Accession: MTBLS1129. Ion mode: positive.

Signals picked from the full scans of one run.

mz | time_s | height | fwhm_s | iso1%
756.795 | 255 | 2.4e4 | 2 | -
588.497 | 255 | 2.4e4 | 3 | -
577.605 | 255 | 2.3e4 | 2 | -
663.691 | 255 | 2.3e4 | 2 | -
763.306 | 255 | 2.2e4 | 2 | -
576.986 | 255 | 2.2e4 | 2 | -
574.237 | 255 | 2.1e4 | 2 | -
577.733 | 255 | 2.1e4 | 2 | -
583.109 | 255 | 2.0e4 | 2 | -
655.987 | 255 | 1.9e4 | 2 | -
582.485 | 255 | 2.8e4 | 2 | -
663.839 | 255 | 2.1e4 | 2 | -
656.140 | 255 | 2.0e4 | 2 | -
587.996 | 255 | 1.7e4 | 1 | -
770.480 | 255 | 1.7e4 | 2 | -
588.614 | 255 | 1.6e4 | 2 | -
777.978 | 255 | 1.6e4 | 1 | -
663.982 | 255 | 1.7e4 | 2 | -
599.005 | 255 | 1.5e4 | 1 | 103
601.875 | 255 | 1.5e4 | 6 | -
623.884 | 255 | 1.5e4 | 3 | -
668.572 | 255 | 1.4e4 | 2 | -
599.620 | 255 | 1.2e4 | 1 | -
599.256 | 256 | 1.4e4 | 2 | -
645.910 | 256 | 1.4e4 | 1 | -
255.945 | 256 | 1.2e4 | 3 | -
700.847 | 256 | 1.1e4 | 3 | -
646.556 | 256 | 9.0e3 | 3 | -
609.873 | 256 | 1.7e4 | 4 | -
605.373 | 256 | 1.3e4 | 3 | -
623.064 | 256 | 1.2e4 | 6 | 72
608.878 | 256 | 1.2e4 | 4 | 114
653.400 | 256 | 1.1e4 | 3 | -
246.241 | 256 | 6.8e4 | 3 | -
438.166 | 256 | 1.6e4 | 4 | 44
598.869 | 256 | 1.1e4 | 3 | -
601.555 | 256 | 1.0e4 | 3 | -
660.575 | 256 | 9.8e3 | 2 | -
581.931 | 256 | 9.1e3 | 3 | -
470.135 | 257 | 1.9e4 | 3 | -
623.892 | 257 | 1.5e4 | 4 | -
638.568 | 257 | 1.4e4 | 5 | -
601.713 | 257 | 1.2e4 | 2 | 67
691.242 | 257 | 9.8e3 | 2 | -
659.752 | 257 | 9.1e3 | 2 | -
472.134 | 257 | 1.5e4 | 3 | -
579.695 | 257 | 1.3e4 | 9 | -
595.191 | 257 | 1.2e4 | 3 | -
631.068 | 257 | 1.2e4 | 2 | -
481.141 | 257 | 3.0e4 | 4 | 19
113.963 | 257 | 1.4e4 | 90 | -
674.422 | 257 | 1.2e4 | 3 | -
630.394 | 257 | 1.1e4 | 8 | 69
638.219 | 257 | 1.0e4 | 3 | -
579.864 | 257 | 9.9e3 | 6 | -
692.025 | 257 | 9.6e3 | 7 | -
580.524 | 258 | 8.9e3 | 5 | -
610.047 | 258 | 8.9e3 | 3 | -
718.444 | 258 | 8.6e3 | 5 | -
479.142 | 258 | 2.9e4 | 4 | -
565.016 | 258 | 1.0e4 | 6 | -
594.200 | 258 | 9.4e3 | 3 | 89
683.225 | 258 | 8.7e3 | 6 | 59
601.223 | 258 | 9.2e3 | 4 | -
602.709 | 259 | 9.4e3 | 4 | -
616.216 | 259 | 8.8e3 | 9 | 109
608.388 | 259 | 1.2e4 | 4 | -
290.074 | 259 | 9.0e3 | 4 | -
261.110 | 259 | 3.4e4 | 3 | -
652.406 | 260 | 1.0e4 | 7 | -
674.415 | 260 | 9.2e3 | 9 | -
608.874 | 260 | 8.7e3 | 4 | -
199.180 | 261 | 3.4e4 | 2 | -
262.236 | 261 | 9.6e3 | 2 | -
255.942 | 262 | 1.1e4 | 11 | -
609.209 | 262 | 1.1e4 | 4 | 61
261.107 | 265 | 9.1e4 | 3 | 14
246.151 | 265 | 8.0e4 | 3 | 12
255.945 | 265 | 1.1e4 | 5 | -
188.919 | 271 | 1.4e4 | 1 | -
318.878 | 271 | 1.4e4 | 3 | -
255.945 | 272 | 1.3e4 | 4 | -
558.227 | 274 | 9.6e3 | 2 | -
255.942 | 278 | 1.2e4 | 5 | -
250.177 | 278 | 9.5e3 | 7 | -
128.019 | 278 | 9.3e3 | 120 | -
158.154 | 280 | 1.2e5 | 3 | 8
279.092 | 280 | 1.1e4 | 39 | -
143.996 | 282 | 2.7e4 | 103 | -
271.188 | 282 | 1.0e4 | 3 | -
255.945 | 283 | 1.2e4 | 7 | -
225.195 | 283 | 7.1e4 | 2 | 13
292.150 | 284 | 1.9e4 | 3 | 14
156.041 | 286 | 9.1e3 | 122 | -
260.169 | 287 | 3.0e4 | 3 | -
529.384 | 288 | 6.6e4 | 2 | 24
128.950 | 288 | 1.4e4 | 105 | -
255.942 | 289 | 1.1e4 | 2 | -
353.153 | 290 | 8.9e3 | 3 | 21
255.945 | 290 | 1.2e4 | 4 | -
